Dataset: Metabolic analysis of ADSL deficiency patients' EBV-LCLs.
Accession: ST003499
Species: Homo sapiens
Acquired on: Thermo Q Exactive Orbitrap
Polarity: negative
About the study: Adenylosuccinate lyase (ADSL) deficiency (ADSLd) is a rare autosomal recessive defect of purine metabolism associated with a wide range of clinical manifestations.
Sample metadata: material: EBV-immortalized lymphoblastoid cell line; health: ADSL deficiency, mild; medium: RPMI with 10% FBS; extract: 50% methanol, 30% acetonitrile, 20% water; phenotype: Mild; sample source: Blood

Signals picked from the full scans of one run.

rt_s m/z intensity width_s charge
755 335.102 5.7e4 14 -
755 139.007 5.5e4 24 -
755 216.916 4.8e4 23 -
756 175.036 6.1e5 9 1
756 114.056 5.8e5 118 1
756 132.030 3.1e5 9 -
756 298.963 2.7e5 43 -
756 103.015 5.1e4 10 -
756 94.978 4.8e4 15 -
757 178.884 4.6e5 42 -
757 202.982 1.4e5 57 -
757 140.986 7.7e4 50 -
757 631.800 5.4e4 9 -
757 570.789 5.3e4 13 -
757 144.030 4.5e4 28 -
759 94.993 7.6e4 11 -
759 198.023 4.9e4 16 -
760 362.051 3.2e5 14 1
760 199.007 1.7e5 60 -
760 252.169 5.0e4 10 -
760 696.764 4.9e4 15 -
760 222.765 4.7e4 19 -
761 205.160 8.8e4 49 -
761 450.830 7.7e4 11 -
761 182.997 6.9e4 36 -
761 112.052 5.6e4 16 -
761 141.019 4.9e4 13 -
761 115.051 4.7e4 28 -
761 425.082 4.5e4 6 -
763 336.888 2.7e5 68 -
763 198.893 2.1e5 42 -
763 219.184 9.0e4 98 -
763 176.944 7.8e4 21 -
763 254.876 7.7e4 30 -
763 215.002 6.0e4 29 -
763 251.148 5.8e4 21 -
763 96.985 5.7e4 13 -
763 128.072 5.0e4 43 -
763 196.886 4.7e4 23 -
764 129.056 4.6e5 8 -
